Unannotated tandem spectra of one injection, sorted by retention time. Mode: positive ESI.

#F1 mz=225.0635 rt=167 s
179.060 Th, 1000
207.054 Th, 379
180.062 Th, 145
225.065 Th, 109
152.048 Th, 68
171.061 Th, 67
197.077 Th, 59
208.055 Th, 55
181.073 Th, 52
153.041 Th, 39

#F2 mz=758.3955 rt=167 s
344.183 Th, 1000
227.100 Th, 317
217.134 Th, 256
588.303 Th, 206
345.186 Th, 186
245.130 Th, 170
268.164 Th, 163
199.110 Th, 153
471.220 Th, 100
387.238 Th, 70
326.195 Th, 66
491.235 Th, 62
360.192 Th, 51
226.110 Th, 43

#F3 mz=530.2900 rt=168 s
229.156 Th, 1000
155.081 Th, 359
127.087 Th, 210
230.157 Th, 104
284.139 Th, 70
302.148 Th, 51
120.081 Th, 47
217.134 Th, 38
70.064 Th, 38
183.149 Th, 38

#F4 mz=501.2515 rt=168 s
230.112 Th, 1000
261.128 Th, 287
155.080 Th, 251
217.136 Th, 226
213.087 Th, 224
70.062 Th, 180
337.222 Th, 176
229.096 Th, 174
252.135 Th, 173
136.075 Th, 167
233.126 Th, 158
183.145 Th, 142
245.127 Th, 140
240.167 Th, 88

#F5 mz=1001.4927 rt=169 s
337.225 Th, 1000
365.221 Th, 702
230.114 Th, 553
594.321 Th, 487
261.124 Th, 324
233.129 Th, 254
252.135 Th, 254
366.221 Th, 173
338.220 Th, 166
408.184 Th, 142
155.083 Th, 137
528.278 Th, 128
595.318 Th, 117
183.151 Th, 114

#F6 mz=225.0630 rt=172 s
179.059 Th, 1000
207.055 Th, 295
180.061 Th, 176
225.063 Th, 89
208.060 Th, 81
197.073 Th, 60
171.054 Th, 54
152.053 Th, 50
181.070 Th, 34

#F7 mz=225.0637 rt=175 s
179.060 Th, 1000
207.056 Th, 417
225.067 Th, 185
197.068 Th, 156
180.063 Th, 149
129.043 Th, 55
208.057 Th, 36
181.076 Th, 35
198.073 Th, 35

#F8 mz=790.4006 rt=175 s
383.229 Th, 1000
229.156 Th, 530
286.178 Th, 376
245.126 Th, 284
530.302 Th, 227
155.080 Th, 212
261.123 Th, 202
233.128 Th, 166
230.153 Th, 165
384.234 Th, 165
408.190 Th, 142
505.251 Th, 122
562.265 Th, 114
390.183 Th, 109

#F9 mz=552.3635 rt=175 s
229.154 Th, 1000
211.143 Th, 505
183.150 Th, 451
230.149 Th, 135
306.204 Th, 133
253.257 Th, 102
334.186 Th, 99
324.225 Th, 97
212.145 Th, 92
234.135 Th, 92
424.701 Th, 92
442.472 Th, 92
321.114 Th, 89
415.672 Th, 84

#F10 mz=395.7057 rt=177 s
217.134 Th, 1000
261.123 Th, 508
233.124 Th, 478
136.079 Th, 359
245.132 Th, 323
155.080 Th, 307
229.153 Th, 246
120.078 Th, 202
70.063 Th, 166
246.133 Th, 152
127.080 Th, 149
302.152 Th, 144
387.210 Th, 130
252.135 Th, 124

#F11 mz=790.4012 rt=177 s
383.230 Th, 1000
229.154 Th, 466
286.174 Th, 275
384.229 Th, 237
261.126 Th, 174
233.124 Th, 133
530.296 Th, 119
155.081 Th, 115
408.189 Th, 100
183.150 Th, 82
287.178 Th, 65
120.081 Th, 58
70.063 Th, 57
627.340 Th, 49

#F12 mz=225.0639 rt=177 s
179.059 Th, 1000
207.054 Th, 423
180.064 Th, 102
197.068 Th, 93
208.053 Th, 87
170.060 Th, 60
153.047 Th, 59
181.071 Th, 58
171.059 Th, 53
209.067 Th, 46
128.051 Th, 35

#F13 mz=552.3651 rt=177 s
229.154 Th, 1000
211.143 Th, 599
183.148 Th, 247
324.228 Th, 133
230.158 Th, 126
306.216 Th, 42
365.217 Th, 42
212.146 Th, 40
155.152 Th, 37
439.289 Th, 37
245.127 Th, 36
325.228 Th, 31
342.241 Th, 31
126.049 Th, 30

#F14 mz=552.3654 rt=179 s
229.155 Th, 1000
211.144 Th, 656
183.150 Th, 299
230.157 Th, 164
324.227 Th, 107
184.152 Th, 71
70.064 Th, 69
86.094 Th, 55
342.235 Th, 53
212.149 Th, 41
306.215 Th, 38
552.373 Th, 33
98.059 Th, 31
245.137 Th, 31

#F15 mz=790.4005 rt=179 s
383.228 Th, 1000
229.155 Th, 541
286.176 Th, 258
384.232 Th, 246
233.128 Th, 203
530.296 Th, 184
261.127 Th, 169
120.082 Th, 136
408.196 Th, 133
217.132 Th, 111
230.157 Th, 107
155.080 Th, 106
505.237 Th, 92
531.295 Th, 91

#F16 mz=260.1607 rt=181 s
260.162 Th, 1000
175.064 Th, 425
176.077 Th, 170
189.083 Th, 154
147.065 Th, 151
187.052 Th, 143
234.936 Th, 127
214.101 Th, 112
144.061 Th, 108
258.180 Th, 100
146.057 Th, 96
186.077 Th, 93
159.094 Th, 89
162.041 Th, 85

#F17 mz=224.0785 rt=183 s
179.059 Th, 1000
207.054 Th, 381
180.063 Th, 139
208.057 Th, 113
197.065 Th, 61
170.056 Th, 52
152.049 Th, 50
181.073 Th, 43
153.046 Th, 34

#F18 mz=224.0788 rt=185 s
179.061 Th, 1000
207.055 Th, 334
180.063 Th, 140
197.070 Th, 122
152.049 Th, 93
181.075 Th, 90
170.063 Th, 61
208.062 Th, 47
153.045 Th, 34
171.052 Th, 34
128.046 Th, 30

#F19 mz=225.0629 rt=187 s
179.059 Th, 1000
207.058 Th, 288
180.062 Th, 193
197.069 Th, 174
171.054 Th, 114
170.059 Th, 82
208.056 Th, 80
152.050 Th, 67
181.073 Th, 52
153.045 Th, 47

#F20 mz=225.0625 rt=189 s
179.059 Th, 1000
207.054 Th, 230
225.065 Th, 129
152.047 Th, 106
180.065 Th, 104
208.058 Th, 56
197.067 Th, 50
171.059 Th, 38

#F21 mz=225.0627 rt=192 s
179.059 Th, 1000
207.056 Th, 320
180.063 Th, 96
152.047 Th, 87
170.055 Th, 74
208.061 Th, 69
153.048 Th, 65
197.071 Th, 55
178.028 Th, 44

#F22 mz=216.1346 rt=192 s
159.066 Th, 1000
216.137 Th, 821
160.068 Th, 138
173.087 Th, 93
158.055 Th, 67
172.074 Th, 64
146.062 Th, 34
188.065 Th, 34
120.039 Th, 32
184.914 Th, 31
175.030 Th, 31

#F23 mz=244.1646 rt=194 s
244.168 Th, 1000
159.067 Th, 996
200.944 Th, 87
162.057 Th, 84
242.156 Th, 82
160.075 Th, 78
172.077 Th, 78
175.064 Th, 78
184.091 Th, 76
154.076 Th, 69
161.070 Th, 69
156.953 Th, 67
97.992 Th, 58
173.079 Th, 53

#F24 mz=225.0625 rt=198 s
179.060 Th, 1000
207.056 Th, 358
180.063 Th, 124
197.071 Th, 85
152.052 Th, 66
208.061 Th, 55
153.047 Th, 39
159.065 Th, 39
170.060 Th, 38
171.058 Th, 33
130.042 Th, 31

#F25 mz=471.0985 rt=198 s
247.048 Th, 1000
248.051 Th, 158
244.163 Th, 110
390.201 Th, 92
170.131 Th, 90
254.038 Th, 77
144.038 Th, 73
74.093 Th, 66
218.027 Th, 66
211.071 Th, 59
172.074 Th, 57
245.172 Th, 55
456.226 Th, 55
243.980 Th, 51

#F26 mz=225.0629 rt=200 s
179.060 Th, 1000
207.056 Th, 236
180.061 Th, 189
225.065 Th, 106
197.070 Th, 69
208.058 Th, 65
152.049 Th, 56
153.047 Th, 47
170.060 Th, 31
171.054 Th, 30

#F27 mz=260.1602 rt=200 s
175.061 Th, 1000
184.072 Th, 319
188.071 Th, 314
176.060 Th, 229
146.062 Th, 197
186.083 Th, 192
201.107 Th, 192
211.090 Th, 186
216.927 Th, 186
144.046 Th, 181
258.210 Th, 181
107.045 Th, 175
159.064 Th, 175
147.064 Th, 165

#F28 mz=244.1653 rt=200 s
159.067 Th, 1000
172.076 Th, 883
242.152 Th, 388
146.053 Th, 250
160.079 Th, 245
186.073 Th, 218
139.041 Th, 202
207.044 Th, 186
179.059 Th, 181
175.064 Th, 176
173.079 Th, 165
221.021 Th, 165
162.049 Th, 144
183.073 Th, 144

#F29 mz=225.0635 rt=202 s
179.060 Th, 1000
207.055 Th, 406
180.062 Th, 155
225.064 Th, 103
208.056 Th, 81
197.072 Th, 68
152.049 Th, 65

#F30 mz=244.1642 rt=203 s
159.068 Th, 1000
242.150 Th, 360
158.057 Th, 353
172.078 Th, 287
213.141 Th, 287
120.081 Th, 253
144.038 Th, 220
185.079 Th, 200
156.092 Th, 193
186.086 Th, 193
130.059 Th, 180
197.078 Th, 180
216.102 Th, 173
146.057 Th, 167

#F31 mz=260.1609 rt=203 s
260.164 Th, 1000
175.063 Th, 294
162.057 Th, 112
147.070 Th, 102
159.065 Th, 76
172.074 Th, 73
188.066 Th, 69
200.069 Th, 54
146.057 Th, 49
176.060 Th, 48
207.062 Th, 46
214.120 Th, 40
252.932 Th, 36
173.087 Th, 34

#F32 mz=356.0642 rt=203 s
207.056 Th, 1000
273.053 Th, 843
179.060 Th, 607
255.044 Th, 476
237.037 Th, 301
225.070 Th, 281
181.075 Th, 234
219.023 Th, 230
262.051 Th, 217
253.047 Th, 150
274.054 Th, 148
291.071 Th, 140
256.043 Th, 133
197.067 Th, 124

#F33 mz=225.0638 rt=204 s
179.060 Th, 1000
207.056 Th, 318
180.063 Th, 123
225.066 Th, 108
152.049 Th, 85
197.070 Th, 63
171.055 Th, 46
208.057 Th, 45
153.046 Th, 32

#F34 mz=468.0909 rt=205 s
247.047 Th, 1000
253.046 Th, 345
273.056 Th, 201
207.056 Th, 132
219.015 Th, 79
262.048 Th, 78
244.173 Th, 77
225.066 Th, 70
255.050 Th, 53
242.155 Th, 52
198.054 Th, 45
149.093 Th, 41
257.023 Th, 37
317.045 Th, 37

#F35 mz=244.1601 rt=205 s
159.066 Th, 1000
172.071 Th, 383
184.075 Th, 331
242.148 Th, 123
185.089 Th, 95
160.069 Th, 89
186.057 Th, 83
130.063 Th, 77
173.079 Th, 50
120.039 Th, 48
176.069 Th, 48
187.052 Th, 48
207.053 Th, 44
168.076 Th, 38

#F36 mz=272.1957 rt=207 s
159.068 Th, 1000
270.185 Th, 542
172.073 Th, 298
185.081 Th, 287
184.078 Th, 218
256.161 Th, 200
186.092 Th, 175
180.066 Th, 138
85.025 Th, 135
146.057 Th, 135
168.042 Th, 135
173.079 Th, 127
160.075 Th, 113
183.064 Th, 105

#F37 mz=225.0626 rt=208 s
179.061 Th, 1000
207.057 Th, 244
180.062 Th, 183
225.066 Th, 169
152.050 Th, 96
197.072 Th, 80
208.063 Th, 77
170.058 Th, 57
153.043 Th, 50
198.072 Th, 46
171.056 Th, 39
138.966 Th, 32

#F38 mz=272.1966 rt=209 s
272.200 Th, 1000
172.072 Th, 221
184.076 Th, 193
270.187 Th, 172
159.067 Th, 168
185.083 Th, 146
160.072 Th, 100
186.094 Th, 89
256.176 Th, 68
151.076 Th, 66
168.081 Th, 66
187.096 Th, 66
85.060 Th, 62
146.065 Th, 55

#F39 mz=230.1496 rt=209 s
159.067 Th, 1000
160.062 Th, 407
184.077 Th, 371
175.060 Th, 336
185.085 Th, 268
146.057 Th, 168
138.966 Th, 129
228.142 Th, 125
191.040 Th, 118
179.016 Th, 107
147.064 Th, 100
168.076 Th, 96
176.069 Th, 96
173.079 Th, 89

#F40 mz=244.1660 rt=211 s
244.169 Th, 1000
159.066 Th, 532
172.076 Th, 240
185.082 Th, 69
160.064 Th, 65
173.079 Th, 59
242.153 Th, 56
170.057 Th, 45
184.075 Th, 39
186.086 Th, 30
168.081 Th, 26
158.057 Th, 24
105.030 Th, 24
174.083 Th, 23

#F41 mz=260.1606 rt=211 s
260.164 Th, 1000
175.062 Th, 507
159.065 Th, 115
172.085 Th, 73
186.089 Th, 66
160.073 Th, 62
147.069 Th, 54
252.950 Th, 52
162.051 Th, 49
189.079 Th, 49
258.181 Th, 48
188.071 Th, 46
184.083 Th, 31
171.064 Th, 30

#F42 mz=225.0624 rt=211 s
179.060 Th, 1000
207.055 Th, 422
180.064 Th, 140
225.063 Th, 116
152.052 Th, 100
171.054 Th, 95
197.066 Th, 83
198.072 Th, 58
217.952 Th, 51
166.995 Th, 48
208.063 Th, 48
125.070 Th, 42
161.927 Th, 36
152.120 Th, 34

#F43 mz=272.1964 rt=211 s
272.199 Th, 1000
270.186 Th, 978
172.073 Th, 417
159.066 Th, 397
184.074 Th, 317
186.088 Th, 151
160.071 Th, 133
168.082 Th, 120
173.079 Th, 109
255.065 Th, 75
146.057 Th, 73
105.075 Th, 71
185.088 Th, 71
224.054 Th, 71

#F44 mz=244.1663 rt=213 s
244.170 Th, 1000
159.068 Th, 273
172.077 Th, 109
160.070 Th, 57
173.082 Th, 48
184.077 Th, 44
186.092 Th, 36
158.057 Th, 27
185.082 Th, 25
145.052 Th, 20
242.154 Th, 17
187.092 Th, 15
146.062 Th, 12
153.065 Th, 11

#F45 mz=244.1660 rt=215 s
159.067 Th, 1000
172.076 Th, 271
184.075 Th, 167
242.153 Th, 137
173.086 Th, 132
160.071 Th, 126
130.063 Th, 56
185.074 Th, 51
186.092 Th, 44

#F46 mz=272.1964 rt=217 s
272.199 Th, 1000
270.185 Th, 607
159.065 Th, 429
185.079 Th, 255
172.084 Th, 170
173.079 Th, 159
184.078 Th, 151
188.067 Th, 125
198.090 Th, 100
151.115 Th, 72
160.070 Th, 72
158.057 Th, 70
184.923 Th, 70
168.084 Th, 55

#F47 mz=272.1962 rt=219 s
159.067 Th, 1000
270.185 Th, 631
184.076 Th, 514
172.079 Th, 388
168.074 Th, 205
185.075 Th, 120
215.989 Th, 98
182.099 Th, 96
173.082 Th, 93
130.064 Th, 87
160.069 Th, 87
169.077 Th, 87
229.129 Th, 77
175.072 Th, 68

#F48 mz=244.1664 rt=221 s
244.170 Th, 1000
159.067 Th, 589
172.075 Th, 210
160.072 Th, 93
184.072 Th, 64
158.059 Th, 55
242.155 Th, 47
175.064 Th, 23
185.083 Th, 20
173.089 Th, 19

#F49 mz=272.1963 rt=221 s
272.200 Th, 1000
159.068 Th, 515
270.185 Th, 506
184.073 Th, 499
185.081 Th, 229
186.089 Th, 189
172.075 Th, 170
160.072 Th, 100
168.081 Th, 57
198.081 Th, 52
235.063 Th, 51
177.043 Th, 48
158.057 Th, 45
146.057 Th, 43

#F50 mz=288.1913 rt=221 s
270.183 Th, 1000
288.194 Th, 602
159.068 Th, 585
160.075 Th, 415
158.057 Th, 266
198.105 Th, 232
175.062 Th, 224
286.186 Th, 220
120.046 Th, 187
147.076 Th, 183
271.186 Th, 154
143.091 Th, 141
185.085 Th, 133
130.059 Th, 129

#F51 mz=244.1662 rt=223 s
244.169 Th, 1000
159.066 Th, 512
172.077 Th, 177
130.066 Th, 68
184.076 Th, 59
185.084 Th, 57
242.155 Th, 56
160.073 Th, 54
173.079 Th, 52
186.085 Th, 24
131.071 Th, 23
158.055 Th, 21
161.076 Th, 20
198.090 Th, 17

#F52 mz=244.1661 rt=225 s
244.170 Th, 1000
159.066 Th, 486
172.076 Th, 177
242.153 Th, 157
158.059 Th, 56
185.087 Th, 51
184.077 Th, 49
160.071 Th, 40
173.086 Th, 37
145.050 Th, 34
161.068 Th, 20
183.072 Th, 19
200.108 Th, 16

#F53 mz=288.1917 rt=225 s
270.184 Th, 1000
159.066 Th, 406
271.189 Th, 177
172.071 Th, 120
160.072 Th, 107
288.193 Th, 91
286.184 Th, 79
184.076 Th, 75
158.057 Th, 71
198.092 Th, 59
186.088 Th, 52
185.083 Th, 50
174.084 Th, 46
173.081 Th, 38

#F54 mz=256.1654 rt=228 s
198.089 Th, 1000
159.067 Th, 745
184.076 Th, 629
172.075 Th, 434
147.068 Th, 276
160.074 Th, 226
186.066 Th, 224
183.069 Th, 208
175.060 Th, 184
199.093 Th, 182
188.074 Th, 163
146.062 Th, 161
173.079 Th, 161
176.080 Th, 145

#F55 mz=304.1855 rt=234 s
286.179 Th, 1000
158.057 Th, 372
175.063 Th, 155
198.090 Th, 147
287.182 Th, 142
174.061 Th, 114
159.071 Th, 106
133.086 Th, 101
172.082 Th, 88
136.073 Th, 80
225.947 Th, 78
289.950 Th, 78
302.200 Th, 78
200.107 Th, 75

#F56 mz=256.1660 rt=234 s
159.067 Th, 1000
184.073 Th, 681
172.076 Th, 552
186.057 Th, 435
175.071 Th, 241
185.091 Th, 177
150.028 Th, 168
200.908 Th, 168
200.069 Th, 155
147.068 Th, 151
168.070 Th, 151
120.046 Th, 147
173.082 Th, 138
160.071 Th, 125

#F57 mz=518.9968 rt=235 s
260.165 Th, 1000
258.190 Th, 140
261.165 Th, 102
322.955 Th, 95
274.182 Th, 87
211.155 Th, 85
211.080 Th, 80
127.106 Th, 77
248.913 Th, 77
173.079 Th, 70
244.169 Th, 70
423.427 Th, 70
416.829 Th, 62
146.057 Th, 57

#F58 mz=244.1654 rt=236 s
244.168 Th, 1000
159.065 Th, 402
172.074 Th, 182
186.057 Th, 95
160.070 Th, 63
158.057 Th, 46
132.088 Th, 41
175.064 Th, 35
185.078 Th, 35
120.039 Th, 31
174.085 Th, 31
200.069 Th, 31
188.065 Th, 29
187.113 Th, 28

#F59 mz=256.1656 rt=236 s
159.066 Th, 1000
175.065 Th, 519
185.084 Th, 513
184.077 Th, 487
172.072 Th, 340
186.078 Th, 330
256.169 Th, 278
173.079 Th, 267
116.050 Th, 173
169.077 Th, 167
187.061 Th, 157
68.012 Th, 152
168.080 Th, 152
252.952 Th, 152

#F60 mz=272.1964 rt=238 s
270.186 Th, 1000
159.067 Th, 811
184.074 Th, 536
172.075 Th, 480
185.082 Th, 230
173.080 Th, 130
186.086 Th, 108
198.093 Th, 94
160.074 Th, 81
175.060 Th, 43
212.108 Th, 42
168.082 Th, 39

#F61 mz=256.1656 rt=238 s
159.069 Th, 1000
256.169 Th, 355
172.074 Th, 347
160.075 Th, 260
184.078 Th, 243
186.065 Th, 235
175.068 Th, 148
70.062 Th, 96
107.078 Th, 85
171.056 Th, 85
187.096 Th, 85
158.057 Th, 82
198.099 Th, 82
204.940 Th, 82

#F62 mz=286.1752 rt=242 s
286.179 Th, 1000
198.091 Th, 813
184.074 Th, 714
175.064 Th, 670
186.060 Th, 480
188.070 Th, 417
183.066 Th, 401
162.057 Th, 349
159.067 Th, 294
172.077 Th, 278
158.069 Th, 230
174.058 Th, 230
185.079 Th, 202
215.895 Th, 182

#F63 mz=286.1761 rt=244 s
159.069 Th, 1000
286.180 Th, 988
198.090 Th, 620
184.073 Th, 438
175.066 Th, 262
162.059 Th, 215
268.168 Th, 174
172.075 Th, 161
186.088 Th, 157
270.181 Th, 149
146.060 Th, 138
212.102 Th, 136
199.097 Th, 116
188.068 Th, 109

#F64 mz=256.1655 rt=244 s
159.068 Th, 1000
172.077 Th, 990
186.057 Th, 636
184.077 Th, 619
256.164 Th, 580
175.061 Th, 328
185.081 Th, 281
146.061 Th, 212
200.072 Th, 162
188.065 Th, 152
176.060 Th, 136
187.091 Th, 136
130.059 Th, 132
173.084 Th, 116

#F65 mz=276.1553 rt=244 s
274.182 Th, 1000
175.062 Th, 335
188.066 Th, 187
273.205 Th, 181
276.153 Th, 144
160.046 Th, 142
173.076 Th, 127
146.054 Th, 114
158.057 Th, 101
176.065 Th, 99
178.050 Th, 99
134.058 Th, 77
186.099 Th, 75
209.768 Th, 75

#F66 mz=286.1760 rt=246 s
198.090 Th, 1000
159.068 Th, 991
184.078 Th, 692
183.065 Th, 503
172.075 Th, 411
175.066 Th, 331
199.094 Th, 297
188.070 Th, 239
186.049 Th, 225
160.066 Th, 189
200.104 Th, 183
240.133 Th, 183
158.057 Th, 181
212.103 Th, 175

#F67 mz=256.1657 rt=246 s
159.067 Th, 1000
172.075 Th, 735
184.073 Th, 425
186.055 Th, 398
175.062 Th, 306
185.083 Th, 296
198.091 Th, 173
160.067 Th, 133
173.086 Th, 98
200.070 Th, 90
158.057 Th, 78
188.060 Th, 78
213.114 Th, 73
162.049 Th, 67

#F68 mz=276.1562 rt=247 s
274.187 Th, 1000
175.064 Th, 834
273.205 Th, 262
174.078 Th, 173
172.075 Th, 156
162.049 Th, 115
146.061 Th, 106
276.157 Th, 87
160.070 Th, 79
147.061 Th, 70
176.068 Th, 70
186.100 Th, 65
173.084 Th, 60
188.070 Th, 60

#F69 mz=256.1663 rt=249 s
184.074 Th, 1000
159.067 Th, 971
256.170 Th, 935
172.075 Th, 484
175.061 Th, 475
186.057 Th, 385
185.083 Th, 230
168.079 Th, 204
188.071 Th, 119
146.063 Th, 112
198.091 Th, 99
125.035 Th, 68
120.046 Th, 63
192.055 Th, 61

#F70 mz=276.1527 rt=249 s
274.186 Th, 1000
175.064 Th, 444
188.065 Th, 243
273.202 Th, 228
160.071 Th, 144
172.077 Th, 119
189.072 Th, 104
202.087 Th, 103
146.059 Th, 97
176.065 Th, 91
120.046 Th, 71
159.085 Th, 65
174.087 Th, 62
161.068 Th, 60

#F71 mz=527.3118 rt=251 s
270.183 Th, 1000
272.198 Th, 269
357.186 Th, 219
271.189 Th, 158
304.109 Th, 148
381.273 Th, 118
181.068 Th, 108
257.197 Th, 108
277.910 Th, 108
258.185 Th, 104
271.025 Th, 101
229.158 Th, 94
378.145 Th, 91
187.052 Th, 84

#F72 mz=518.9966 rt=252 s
260.164 Th, 1000
261.166 Th, 246
258.183 Th, 185
189.080 Th, 105
175.064 Th, 86
292.190 Th, 86
259.190 Th, 72
341.049 Th, 72
327.877 Th, 69
202.112 Th, 66
187.000 Th, 61
368.330 Th, 61
449.160 Th, 61
260.063 Th, 55

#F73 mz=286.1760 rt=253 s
286.180 Th, 1000
184.075 Th, 987
159.067 Th, 867
198.091 Th, 750
185.081 Th, 553
172.072 Th, 548
284.202 Th, 393
175.059 Th, 317
186.090 Th, 236
158.062 Th, 234
162.051 Th, 178
226.119 Th, 177
146.056 Th, 169
188.067 Th, 164

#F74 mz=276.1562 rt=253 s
274.186 Th, 1000
175.062 Th, 489
273.206 Th, 311
159.069 Th, 157
186.095 Th, 145
172.071 Th, 137
160.067 Th, 114
161.070 Th, 103
176.071 Th, 78
188.071 Th, 75
173.084 Th, 65
178.045 Th, 55
147.067 Th, 51
146.052 Th, 46

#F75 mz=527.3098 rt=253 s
270.185 Th, 1000
272.198 Th, 236
271.183 Th, 152
211.127 Th, 146
313.157 Th, 113
187.044 Th, 111
357.186 Th, 105
210.091 Th, 100
381.267 Th, 100
364.025 Th, 93
328.847 Th, 90
315.949 Th, 85
260.160 Th, 75
414.490 Th, 72

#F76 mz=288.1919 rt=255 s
159.068 Th, 1000
286.182 Th, 728
172.074 Th, 593
184.072 Th, 380
175.062 Th, 346
186.084 Th, 332
162.056 Th, 313
198.094 Th, 305
174.056 Th, 266
188.070 Th, 258
183.066 Th, 203
212.108 Th, 185
158.057 Th, 157
176.064 Th, 157

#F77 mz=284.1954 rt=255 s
159.066 Th, 1000
184.076 Th, 962
172.076 Th, 948
198.091 Th, 780
162.053 Th, 556
158.057 Th, 537
186.057 Th, 458
175.064 Th, 421
130.060 Th, 397
176.070 Th, 383
199.097 Th, 285
174.051 Th, 276
254.148 Th, 248
185.088 Th, 238

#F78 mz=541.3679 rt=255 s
270.185 Th, 1000
272.202 Th, 781
271.187 Th, 167
273.204 Th, 96
274.208 Th, 38

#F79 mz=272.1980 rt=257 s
159.068 Th, 1000
270.187 Th, 994
184.076 Th, 658
172.076 Th, 532
185.083 Th, 312
186.089 Th, 141
173.080 Th, 137
160.071 Th, 120
168.080 Th, 61
198.091 Th, 56
158.059 Th, 30

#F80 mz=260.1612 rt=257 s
175.063 Th, 1000
258.151 Th, 350
186.055 Th, 340
147.065 Th, 263
146.061 Th, 237
188.069 Th, 224
176.067 Th, 130
133.051 Th, 75
187.061 Th, 50
189.079 Th, 49
190.084 Th, 47
202.083 Th, 47
130.069 Th, 45
158.057 Th, 40

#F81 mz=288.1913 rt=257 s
159.067 Th, 1000
286.180 Th, 716
184.075 Th, 461
172.077 Th, 324
162.056 Th, 314
175.060 Th, 299
198.088 Th, 249
160.071 Th, 215
176.068 Th, 195
186.085 Th, 159
240.136 Th, 114
188.071 Th, 113
183.070 Th, 97
201.072 Th, 87

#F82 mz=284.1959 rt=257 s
159.068 Th, 1000
284.200 Th, 963
184.076 Th, 887
198.090 Th, 847
160.072 Th, 411
172.077 Th, 372
186.063 Th, 362
158.060 Th, 337
162.058 Th, 222
175.065 Th, 219
183.066 Th, 217
240.139 Th, 207
130.067 Th, 182
210.091 Th, 153

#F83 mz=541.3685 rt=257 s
270.187 Th, 1000
272.200 Th, 641
273.202 Th, 163
271.187 Th, 70

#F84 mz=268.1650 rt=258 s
184.076 Th, 1000
185.084 Th, 378
159.068 Th, 302
172.076 Th, 186
168.082 Th, 172
198.092 Th, 127
186.090 Th, 108
160.076 Th, 36
183.065 Th, 35

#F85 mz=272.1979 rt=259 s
272.202 Th, 1000
159.069 Th, 391
270.187 Th, 353
184.076 Th, 239
172.076 Th, 203
185.082 Th, 107
186.088 Th, 49
173.081 Th, 46
160.072 Th, 45
198.092 Th, 25
168.080 Th, 21
158.059 Th, 13

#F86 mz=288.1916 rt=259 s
288.196 Th, 1000
159.067 Th, 382
286.184 Th, 190
175.064 Th, 178
172.075 Th, 163
198.089 Th, 142
186.088 Th, 131
158.058 Th, 91
184.076 Th, 81
185.081 Th, 58
160.070 Th, 58
162.057 Th, 57
214.118 Th, 49
183.068 Th, 49

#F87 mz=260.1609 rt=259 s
260.165 Th, 1000
175.062 Th, 613
186.055 Th, 180
258.151 Th, 114
188.067 Th, 108
147.065 Th, 70
146.061 Th, 69
176.064 Th, 69
187.058 Th, 63
189.076 Th, 49
174.054 Th, 25
158.057 Th, 24
133.054 Th, 21

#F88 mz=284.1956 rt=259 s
198.091 Th, 1000
184.077 Th, 783
159.065 Th, 615
172.075 Th, 510
186.060 Th, 451
175.066 Th, 393
174.055 Th, 337
183.068 Th, 326
212.106 Th, 322
160.071 Th, 311
199.093 Th, 222
158.059 Th, 212
162.053 Th, 212
185.087 Th, 212

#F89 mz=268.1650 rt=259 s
184.075 Th, 1000
185.083 Th, 448
159.067 Th, 326
172.075 Th, 242
198.091 Th, 146
168.079 Th, 142
186.090 Th, 120
173.081 Th, 35
158.058 Th, 35
199.101 Th, 35
183.066 Th, 34

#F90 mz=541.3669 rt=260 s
270.186 Th, 1000
272.201 Th, 838
271.191 Th, 204
273.199 Th, 186
160.067 Th, 56
274.172 Th, 35
159.060 Th, 32

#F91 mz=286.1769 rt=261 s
198.091 Th, 1000
184.075 Th, 512
159.067 Th, 469
172.074 Th, 257
158.059 Th, 210
185.083 Th, 202
199.095 Th, 173
162.053 Th, 168
183.068 Th, 161
175.062 Th, 153
212.106 Th, 144
174.055 Th, 104
156.079 Th, 90
188.071 Th, 86

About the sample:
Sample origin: Pseudomonas aeruginosa
Acquired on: microTOF LC
Genotype: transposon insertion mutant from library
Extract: ethyl acetate/methanol
Strain: PA14
Project: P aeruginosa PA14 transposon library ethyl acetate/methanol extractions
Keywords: proteomics
Repository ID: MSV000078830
